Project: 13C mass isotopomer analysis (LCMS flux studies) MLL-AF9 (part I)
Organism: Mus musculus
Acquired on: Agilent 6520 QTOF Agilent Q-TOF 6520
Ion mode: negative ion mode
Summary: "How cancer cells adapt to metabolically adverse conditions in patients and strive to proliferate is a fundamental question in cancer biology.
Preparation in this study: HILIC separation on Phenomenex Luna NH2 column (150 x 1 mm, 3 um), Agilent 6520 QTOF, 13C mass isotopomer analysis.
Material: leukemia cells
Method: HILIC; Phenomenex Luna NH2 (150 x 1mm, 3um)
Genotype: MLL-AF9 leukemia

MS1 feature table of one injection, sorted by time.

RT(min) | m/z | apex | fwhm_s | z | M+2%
2.27 | 696.634 | 2.4e3 | 20 | - | -
2.27 | 426.788 | 2.3e3 | 11 | - | -
2.27 | 749.589 | 2.3e3 | 15 | - | -
2.27 | 422.794 | 2.3e3 | 14 | - | -
2.27 | 731.567 | 2.0e3 | 8 | - | -
2.27 | 386.830 | 1.9e3 | 11 | - | -
2.27 | 471.112 | 1.5e3 | 8 | - | -
2.27 | 738.553 | 1.5e3 | 5 | - | -
2.28 | 397.091 | 5.5e3 | 5 | - | -
2.28 | 709.615 | 5.4e3 | 11 | - | -
2.28 | 615.541 | 4.9e3 | 5 | - | -
2.28 | 617.507 | 4.0e3 | 8 | - | -
2.28 | 695.176 | 3.9e3 | 11 | 1 | 59
2.28 | 383.066 | 3.8e3 | 7 | - | -
2.28 | 711.573 | 3.4e3 | 8 | - | -
2.28 | 674.591 | 3.1e3 | 8 | - | -
2.28 | 698.613 | 2.3e3 | 13 | - | -
2.28 | 385.063 | 2.3e3 | 7 | - | -
2.28 | 249.159 | 1.9e3 | 6 | - | -
2.28 | 676.589 | 1.8e3 | 8 | - | -
2.28 | 741.337 | 1.3e3 | 17 | - | -
2.30 | 425.303 | 5.9e3 | 34 | - | -
2.30 | 646.611 | 4.5e3 | 4 | 1 | -
2.30 | 427.299 | 2.5e3 | 17 | - | -
2.30 | 539.143 | 2.2e3 | 7 | - | -
2.30 | 134.893 | 1.9e3 | 15 | - | -
2.30 | 468.158 | 1.8e3 | 7 | - | -
2.30 | 129.091 | 1.5e3 | 51 | - | -
2.32 | 327.030 | 5.0e3 | 6 | - | -
2.32 | 479.365 | 4.5e3 | 5 | - | -
2.32 | 713.186 | 4.4e3 | 7 | 1 | -
2.32 | 211.078 | 3.6e3 | 7 | - | -
2.32 | 369.240 | 3.0e3 | 40 | - | -
2.32 | 659.193 | 2.9e3 | 7 | - | -
2.33 | 452.279 | 5.8e3 | 5 | - | -
2.33 | 391.287 | 5.5e3 | 5 | 1 | -
2.33 | 564.349 | 4.9e3 | 5 | - | -
2.33 | 281.247 | 4.0e3 | 6 | - | -
2.33 | 894.940 | 3.0e3 | 4 | - | -
2.33 | 579.333 | 2.9e3 | 5 | - | -
2.33 | 479.292 | 2.7e3 | 5 | - | -
2.33 | 608.387 | 2.6e3 | 4 | - | -
2.33 | 628.367 | 2.4e3 | 6 | - | -
2.33 | 626.352 | 1.8e3 | 5 | - | -
2.33 | 253.216 | 1.6e3 | 4 | - | -
2.35 | 588.259 | 5.5e3 | 7 | - | -
2.35 | 1055.666 | 4.4e3 | 5 | - | -
2.35 | 1037.669 | 4.0e3 | 4 | 1 | -
2.35 | 125.035 | 2.7e3 | 7 | - | -
2.35 | 844.949 | 2.7e3 | 6 | - | -
2.35 | 227.199 | 2.4e3 | 7 | - | -
2.35 | 794.951 | 2.3e3 | 6 | - | -
2.35 | 730.562 | 2.3e3 | 9 | - | -
2.35 | 744.953 | 2.1e3 | 5 | - | -
2.35 | 694.957 | 2.0e3 | 8 | - | -
2.35 | 804.542 | 1.9e3 | 6 | - | -
2.35 | 483.310 | 1.9e3 | 7 | - | -
2.35 | 644.958 | 1.7e3 | 7 | - | -
2.35 | 168.041 | 1.4e3 | 5 | - | -
2.37 | 134.047 | 6.0e3 | 8 | - | -
2.37 | 241.082 | 5.2e3 | 11 | - | -
2.37 | 824.525 | 4.9e3 | 9 | - | -
2.37 | 590.256 | 4.5e3 | 7 | - | -
2.37 | 510.352 | 4.2e3 | 7 | 1 | -
2.37 | 356.102 | 3.7e3 | 7 | - | -
2.37 | 585.382 | 3.4e3 | 6 | - | -
2.37 | 296.082 | 3.2e3 | 5 | - | -
2.37 | 754.489 | 3.2e3 | 4 | - | -
2.37 | 850.550 | 3.1e3 | 9 | - | -
2.37 | 1040.680 | 2.8e3 | 5 | 1 | -
2.37 | 164.035 | 2.2e3 | 6 | - | -
2.37 | 606.236 | 1.6e3 | 4 | - | -
2.37 | 488.290 | 1.4e3 | 6 | - | -
2.38 | 656.405 | 3.8e3 | 10 | - | -
2.38 | 826.529 | 3.2e3 | 14 | - | -
2.38 | 616.285 | 3.1e3 | 7 | 1 | 83
2.38 | 852.555 | 2.7e3 | 25 | 1 | -
2.38 | 576.283 | 2.1e3 | 7 | - | -
2.38 | 207.067 | 1.8e3 | 6 | - | -
2.38 | 153.992 | 1.6e3 | 9 | - | -
2.38 | 706.476 | 1.6e3 | 4 | - | -
2.38 | 874.576 | 1.5e3 | 7 | - | -
2.38 | 544.965 | 1.5e3 | 12 | - | -
2.38 | 592.256 | 1.5e3 | 7 | - | -
2.38 | 632.257 | 1.3e3 | 6 | - | -
2.40 | 494.359 | 5.6e3 | 6 | 1 | -
2.40 | 756.497 | 4.4e3 | 10 | - | -
2.40 | 682.426 | 3.2e3 | 11 | - | -
2.40 | 374.140 | 2.2e3 | 5 | - | -
2.42 | 708.444 | 2.3e3 | 8 | - | -
2.42 | 612.415 | 2.2e3 | 7 | - | -
2.42 | 658.413 | 1.9e3 | 11 | - | -
2.43 | 588.377 | 4.5e3 | 6 | 1 | -
2.43 | 809.539 | 4.0e3 | 25 | - | -
2.43 | 758.501 | 2.4e3 | 33 | 1 | -
2.43 | 614.399 | 2.4e3 | 8 | - | -
2.43 | 497.253 | 1.7e3 | 13 | - | -
2.43 | 539.252 | 1.6e3 | 14 | - | -
2.43 | 755.525 | 1.5e3 | 8 | - | -
2.43 | 380.976 | 1.3e3 | 20 | - | -
